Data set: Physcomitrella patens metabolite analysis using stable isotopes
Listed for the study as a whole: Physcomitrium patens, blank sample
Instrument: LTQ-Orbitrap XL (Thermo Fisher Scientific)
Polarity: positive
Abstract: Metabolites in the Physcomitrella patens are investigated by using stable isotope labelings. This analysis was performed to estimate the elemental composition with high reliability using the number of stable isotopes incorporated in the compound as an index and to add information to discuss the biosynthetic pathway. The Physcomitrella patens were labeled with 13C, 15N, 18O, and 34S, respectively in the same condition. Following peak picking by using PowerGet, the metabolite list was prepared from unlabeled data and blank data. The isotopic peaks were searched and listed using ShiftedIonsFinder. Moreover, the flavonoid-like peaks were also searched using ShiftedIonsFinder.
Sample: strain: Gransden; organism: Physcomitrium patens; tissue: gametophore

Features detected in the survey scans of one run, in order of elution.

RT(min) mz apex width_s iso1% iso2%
5.34 634.646 3.9e5 9 - -
5.34 548.688 3.7e5 9 - -
5.34 632.649 3.0e5 9 - -
5.34 552.682 2.1e5 7 - -
5.34 468.720 1.9e5 9 - -
5.34 202.030 1.6e5 23 - -
5.37 718.607 3.8e5 9 - -
5.37 802.569 3.5e5 9 - -
5.37 886.531 2.3e5 7 - -
5.37 716.611 2.3e5 9 - -
5.37 720.605 2.0e5 9 - -
5.37 970.492 1.9e5 7 - -
5.37 800.572 1.7e5 7 - -
5.37 804.566 1.6e5 14 - -
5.37 972.490 1.3e5 11 - -
5.37 1054.454 1.3e5 11 - -
5.37 888.528 1.2e5 7 - -
5.40 274.873 7.0e5 12 - -
5.40 358.835 5.1e5 10 - -
5.40 360.833 1.7e5 10 - -
5.43 964.537 6.6e5 9 - -
5.43 962.539 6.1e5 9 - -
5.43 526.758 5.8e5 10 - -
5.43 442.796 5.2e5 10 - -
5.43 610.719 4.3e5 10 - -
5.43 190.912 4.2e5 14 - -
5.43 694.680 3.8e5 9 - -
5.43 546.728 3.6e5 10 - -
5.43 778.642 3.4e5 9 - -
5.43 862.603 3.3e5 9 - -
5.43 1048.499 3.3e5 9 - -
5.43 304.150 3.1e5 8 13 -
5.43 336.949 3.1e5 7 - -
5.43 753.634 3.0e5 7 - -
5.43 946.565 2.9e5 9 - -
5.43 380.062 2.9e5 8 - -
5.43 1046.500 2.8e5 9 - -
5.43 528.756 2.7e5 9 - -
5.43 294.843 2.6e5 10 - -
5.43 780.640 2.6e5 9 - -
5.43 707.858 2.5e5 7 - -
5.43 798.611 2.5e5 9 - -
5.43 838.595 2.3e5 9 - -
5.43 714.650 2.3e5 7 - -
5.43 864.601 2.3e5 9 - -
5.43 612.717 2.2e5 9 - -
5.43 462.766 2.2e5 10 - -
5.43 669.902 2.1e5 7 - -
5.43 696.678 2.0e5 9 - -
5.43 836.596 2.0e5 7 - -
5.43 966.535 1.9e5 9 - -
5.43 444.794 1.8e5 14 - -
5.43 829.609 1.7e5 7 - -
5.43 787.628 1.6e5 7 66 -
5.43 791.820 1.6e5 7 - -
5.43 922.556 1.6e5 7 - -
5.43 948.563 1.6e5 9 - -
5.43 585.941 1.5e5 7 - -
5.43 871.590 1.5e5 7 - -
5.43 745.647 1.4e5 9 61 -
5.43 276.871 1.4e5 12 - -
5.43 378.805 1.3e5 10 - -
5.43 1030.526 1.3e5 7 - -
5.46 418.018 3.7e5 8 - -
5.46 342.106 3.6e5 8 - -
5.46 501.980 2.3e5 8 - -
5.46 337.069 2.3e5 31 - -
5.46 709.856 1.3e5 7 - -
5.48 716.620 8.1e5 7 - -
5.48 800.582 6.2e5 8 - -
5.48 718.618 5.4e5 8 - -
5.48 802.580 4.6e5 5 - -
5.48 884.543 4.0e5 7 - -
5.48 886.542 3.3e5 5 - -
5.48 970.503 2.7e5 5 - -
5.48 616.685 2.2e5 7 - -
5.48 168.930 1.8e5 22 - -
5.51 722.587 7.8e5 7 - -
5.51 466.734 6.7e5 8 - -
5.51 634.657 5.9e5 8 - -
5.51 550.696 5.3e5 8 - -
5.51 364.801 2.5e5 8 - -
5.51 140.011 2.5e5 19 - -
5.51 636.641 2.2e5 7 - -
5.51 532.724 2.1e5 7 - -
5.51 448.762 2.0e5 7 - -
5.51 594.660 1.8e5 7 - -
5.54 554.664 8.0e5 7 - -
5.54 600.669 7.6e5 7 - -
5.54 176.894 6.6e5 7 - -
5.54 434.744 6.5e5 7 - -
5.54 518.706 6.3e5 7 - -
5.54 606.635 5.8e5 10 - -
5.54 350.783 5.7e5 7 - -
5.54 638.625 5.7e5 7 - -
5.54 690.597 4.8e5 9 - -
5.54 774.558 4.4e5 7 - -
5.54 858.520 4.1e5 7 - -
5.54 860.517 3.6e5 7 - -
5.54 258.857 3.2e5 7 - -
5.54 776.556 2.9e5 9 - -
5.54 280.839 2.5e5 8 - -
5.54 342.819 2.5e5 7 - -
5.54 196.878 2.4e5 7 - -
5.54 944.480 1.6e5 7 - -
5.54 942.481 1.5e5 7 - -
5.57 538.669 3.9e5 7 - -
5.60 448.742 9.2e5 7 - -
5.60 286.785 7.7e5 7 - -
5.60 450.739 6.3e5 5 - -
5.60 532.703 6.3e5 5 - -
5.60 370.746 5.9e5 7 - -
5.60 454.707 5.1e5 7 - -
5.60 692.595 3.2e5 9 - -
5.60 288.782 3.0e5 5 - -
5.60 452.737 1.9e5 5 - -
5.60 248.829 1.7e5 7 - -
5.63 524.672 8.1e5 7 - -
5.63 598.604 7.9e5 7 - -
5.63 522.674 6.8e5 7 - -
5.63 366.778 6.5e5 7 - -
5.63 274.785 6.1e5 5 - -
5.63 198.854 5.0e5 9 - -
5.63 608.633 4.4e5 10 - -
5.63 596.607 4.0e5 7 - -
5.63 284.814 4.0e5 7 - -
5.63 264.845 3.0e5 7 - -
5.63 360.717 2.7e5 7 - -
5.63 227.116 2.4e5 10 - -
5.65 188.825 9.1e5 9 - -
5.65 336.691 8.5e5 9 - -
5.65 334.694 6.0e5 7 - -
5.65 420.652 5.8e5 7 - -
5.65 348.717 5.1e5 7 - -
5.65 338.688 4.7e5 7 - -
5.65 578.546 4.2e5 9 - -
5.65 264.755 4.1e5 9 - -
5.65 422.650 4.0e5 7 - -
5.65 116.891 3.0e5 7 - -
5.65 410.624 2.9e5 7 - -
5.65 412.621 2.8e5 7 - -
5.65 408.626 2.1e5 7 - -
5.65 194.033 2.0e5 10 - -
5.65 231.989 1.6e5 10 - -
5.65 340.685 1.6e5 7 - -
5.68 181.962 6.7e5 7 - -
5.68 212.176 3.9e5 5 - -
5.68 204.870 3.0e5 7 - -
5.68 302.988 2.5e5 7 - -
5.68 261.146 2.5e5 5 - -
5.68 278.803 2.3e5 7 - -
5.68 486.553 2.3e5 7 - -
5.68 582.630 2.1e5 7 - -
5.68 508.698 1.8e5 7 - -
5.68 352.735 1.5e5 5 - -
5.71 341.026 7.2e5 5 - -
5.71 356.838 7.1e5 7 - -
5.71 358.835 6.5e5 7 - -
5.71 255.894 6.1e5 7 - -
5.71 219.027 5.7e5 10 - -
5.71 432.768 4.4e5 7 - -
5.71 210.971 4.2e5 5 - -
5.71 506.701 3.5e5 7 - -
5.71 321.845 2.7e5 5 - -
5.71 166.914 2.2e5 8 - -
5.71 434.765 2.1e5 7 - -
5.71 366.892 1.4e5 7 - -
5.71 285.887 1.3e5 7 - -
5.74 222.029 8.1e5 7 - -
5.74 209.957 6.5e5 7 - -
5.74 283.889 4.5e5 7 - -
5.74 344.906 3.6e5 7 - -
5.74 380.950 2.8e5 6 - -
5.74 156.077 2.4e5 13 - -
5.74 418.906 2.2e5 5 - -
5.74 140.082 1.9e5 13 - -
5.74 342.994 1.4e5 5 - -
5.74 303.070 1.2e5 6 - -
5.77 174.896 7.9e5 10 - -
5.77 345.890 4.6e5 8 - -
5.77 306.950 4.5e5 8 - -
5.77 355.042 2.6e5 6 - -
5.77 307.934 2.4e5 8 - -
5.77 392.998 2.3e5 5 - -
5.77 317.086 1.9e5 5 - -
5.77 310.829 1.9e5 8 - -
5.77 172.001 1.3e5 8 - -
5.79 167.022 4.5e5 8 - -
5.79 356.026 4.1e5 8 - -
5.79 358.921 3.3e5 8 - -
5.79 393.982 2.9e5 8 - -
5.79 116.034 2.8e5 11 - -
5.79 296.921 2.4e5 8 - -
5.79 285.120 2.2e5 6 - -
5.79 491.959 2.0e5 6 - -
5.79 224.986 1.5e5 8 - -
5.79 529.915 1.4e5 6 - -
5.79 453.019 1.4e5 6 - -
5.82 320.965 8.7e5 8 - -
5.82 331.102 7.1e5 6 - -
5.82 293.146 6.8e5 6 10 -
5.82 369.058 6.3e5 6 - -
5.82 467.035 5.5e5 6 - -
5.82 418.942 3.5e5 6 - -
5.82 122.070 2.9e5 8 - -
5.82 407.014 2.8e5 6 - -
5.82 565.012 2.6e5 6 - -
5.82 429.079 2.5e5 6 - -
5.82 456.898 2.3e5 8 - -
5.82 527.056 2.2e5 6 - -
5.82 602.968 2.1e5 6 - -
5.82 148.074 2.0e5 6 - -
5.82 504.991 1.8e5 6 - -
5.82 554.875 1.5e5 6 - -
5.82 322.963 1.3e5 6 - -
5.85 401.045 7.9e5 9 15 6
5.85 547.114 2.8e5 9 - -
5.85 449.137 2.5e5 8 - -
5.85 394.043 2.0e5 8 - -
5.85 147.081 1.8e5 8 - -
5.85 523.070 1.3e5 6 - -
5.87 522.215 7.7e5 8 18 -
5.87 265.122 5.6e5 12 10 -
5.87 627.194 5.4e5 8 28 -
5.87 265.100 4.8e5 12 14 -
5.87 265.124 3.6e5 17 13 -
5.87 182.004 2.6e5 8 - -
5.87 265.097 2.6e5 9 18 -
5.87 265.080 1.8e5 11 - -
5.87 265.065 1.5e5 12 - -
5.90 133.558 4.3e5 6 - -
5.90 133.057 3.8e5 9 9 -
5.90 123.079 2.5e5 8 - -
5.90 404.188 2.4e5 8 - -
5.90 282.118 1.6e5 14 - -
5.90 134.559 1.4e5 11 - -
5.90 662.141 1.4e5 8 - -
5.90 198.370 1.2e5 15 - -
5.92 265.102 5.5e5 14 12 -
5.92 265.129 4.3e5 8 - -
5.92 265.135 3.2e5 9 - -
5.92 427.165 2.9e5 9 23 -
5.92 265.085 2.8e5 9 - -
5.92 526.208 2.6e5 9 22 -
5.92 429.067 2.4e5 8 - -
5.92 265.139 2.3e5 12 - -
5.92 265.142 2.1e5 12 - -
5.92 265.082 2.0e5 5 - -
5.92 557.162 1.6e5 8 - -
5.92 202.918 1.5e5 9 - -
5.92 265.176 1.5e5 8 23 -
5.92 564.164 1.5e5 8 - -
5.92 214.086 1.3e5 11 - -
5.92 655.215 1.3e5 6 - -
5.95 102.055 6.3e5 13 - -
5.95 408.173 3.1e5 9 14 -
5.95 391.182 2.8e5 9 - -
5.95 519.206 1.8e5 8 - -
5.95 652.207 1.8e5 6 - -
5.95 265.147 1.7e5 12 - -
5.95 196.095 1.6e5 11 - -
5.95 133.055 1.4e5 12 - -
5.95 265.071 1.4e5 12 - -
5.97 177.087 5.8e5 9 - -
5.97 144.618 2.7e5 8 - -
5.97 219.027 2.1e5 17 - -
5.97 426.058 2.0e5 6 - -
5.97 240.045 2.0e5 6 - -
5.97 464.014 1.9e5 9 - -
5.97 238.049 1.9e5 9 - -
5.97 649.198 1.8e5 6 - -
5.97 588.111 1.7e5 6 - -
5.97 262.108 1.6e5 16 - -
5.97 687.154 1.6e5 6 - -
5.97 198.367 1.4e5 14 - -
5.97 431.144 1.3e5 5 - -
6.00 381.079 2.0e5 16 - -
6.00 435.992 1.5e5 11 - -
6.02 561.156 9.0e5 10 23 6
6.02 186.016 7.7e5 10 - -
6.02 338.015 4.2e5 13 8 14
6.02 599.111 3.2e5 10 - -
6.02 485.068 2.6e5 7 - -
6.02 371.025 2.6e5 7 - -
6.02 490.177 2.1e5 13 - -
6.02 333.070 1.4e5 8 - -
6.02 262.111 1.3e5 13 - -
6.05 295.114 7.9e5 8 - -
6.05 409.157 4.0e5 10 - -
6.05 784.296 2.8e5 10 25 -
6.05 263.101 2.1e5 11 - -
6.05 822.252 1.9e5 8 - -
6.05 148.066 1.3e5 10 - -
6.05 670.253 1.3e5 7 - -
6.08 117.029 2.2e5 5 - -
6.08 294.130 1.9e5 11 - -
6.08 564.214 1.6e5 7 - -
6.08 176.103 1.5e5 7 - -
6.08 262.113 1.3e5 11 - -
6.11 296.134 1.6e5 8 - -
6.11 514.070 1.3e5 6 - -
6.13 438.158 7.2e5 10 11 -
6.13 323.131 7.1e5 8 9 -
6.13 252.974 2.3e5 8 - -
6.13 429.028 2.1e5 6 - -
6.16 118.086 6.9e5 8 - -
6.16 117.030 6.3e5 10 3 -
6.16 135.040 3.7e5 10 - -
6.16 264.130 2.0e5 8 - -
6.16 591.163 2.0e5 12 24 -
6.16 411.147 1.6e5 8 - -
6.16 614.213 1.4e5 12 15 -
6.16 790.268 1.4e5 12 16 -
6.16 214.082 1.4e5 6 - -
6.19 152.584 5.4e5 7 10 -
6.19 204.087 2.4e5 10 - -
6.19 106.086 1.4e5 7 - -
6.19 743.182 1.4e5 12 - -
6.19 353.124 1.3e5 12 - -
6.21 178.059 6.6e5 10 5 -
6.21 969.308 6.1e5 7 23 -
6.21 354.114 5.1e5 9 - -
6.21 1233.391 3.6e5 9 45 -
6.21 177.055 3.5e5 5 - -
6.21 177.068 3.2e5 10 - -
6.21 969.809 3.2e5 9 - -
6.21 988.286 2.8e5 9 60 -
6.21 919.236 2.7e5 12 28 -
6.21 900.259 2.4e5 9 73 -
6.21 1145.864 2.2e5 7 - -
6.21 1076.313 2.2e5 7 67 -
6.21 881.782 2.2e5 7 128 -
6.21 153.076 2.2e5 14 - -
6.21 177.054 2.1e5 12 - -
6.21 177.052 2.0e5 10 - -
6.21 177.069 1.9e5 12 - -
6.21 177.072 1.9e5 8 - -
6.21 567.127 1.8e5 12 - -
6.21 954.807 1.6e5 7 - -
6.21 1042.835 1.4e5 7 - -
6.21 146.081 1.3e5 30 - -
6.21 177.043 1.2e5 7 - -
6.24 191.102 7.7e5 11 - -
6.24 1095.292 3.5e5 10 32 14
6.24 695.233 3.3e5 9 25 -
6.24 1145.363 3.2e5 5 - -
6.24 192.087 3.2e5 9 - -
6.24 1409.445 1.3e5 7 - -
6.27 391.072 5.3e5 14 - -
6.27 420.147 5.2e5 7 14 -
6.30 121.072 9.2e5 15 - -
6.30 205.082 8.5e5 9 6 -
6.30 429.091 5.9e5 7 10 47
6.30 367.157 4.7e5 7 - -
6.30 427.095 2.6e5 7 - -
6.30 381.137 1.4e5 7 - -
6.33 129.066 7.5e5 7 - -
6.33 178.017 3.5e5 11 - -
6.33 719.187 3.2e5 7 - -
6.33 351.096 2.9e5 7 - -
6.33 180.013 2.6e5 13 - -
6.33 748.262 2.1e5 7 - -
6.33 229.130 2.0e5 7 - -
6.33 173.092 1.6e5 9 - -
6.33 267.127 1.4e5 42 - -
6.33 349.100 1.4e5 7 - -
6.36 1047.302 8.3e5 8 - -
6.36 652.230 7.3e5 8 - -
6.36 649.219 6.6e5 6 27 -
6.36 766.273 4.9e5 6 28 -
6.36 385.145 3.7e5 10 - -
6.36 565.209 3.0e5 8 - -
6.36 1009.347 2.0e5 6 - -
6.36 247.140 1.6e5 8 - -
6.40 505.177 9.3e5 15 17 -
6.40 1023.348 9.1e5 6 - -
6.40 203.150 8.0e5 10 9 -
6.40 159.051 7.7e5 8 20 -
6.40 160.097 6.0e5 9 5 -
6.40 164.092 5.8e5 9 - -
6.40 864.319 5.2e5 8 - -
6.40 885.249 4.7e5 11 - -
6.40 487.166 4.2e5 15 22 -
6.40 174.076 3.6e5 10 - -
6.40 638.250 2.6e5 6 - -
6.40 161.091 2.5e5 6 - -
6.40 255.107 2.4e5 8 - -
6.40 604.220 2.0e5 8 - -
6.43 861.295 9.2e5 6 29 -
6.43 960.352 7.1e5 6 33 11
6.43 490.177 4.8e5 8 16 -
6.43 145.050 4.6e5 11 9 -
6.43 184.072 2.9e5 9 - -
6.43 1065.313 2.4e5 16 51 -
6.43 277.116 2.0e5 9 - -
6.46 723.196 6.9e5 11 29 5
6.46 241.103 6.7e5 9 9 -
6.46 1044.383 4.2e5 11 - -
6.46 503.208 3.6e5 9 - -
6.46 501.168 3.6e5 11 22 -
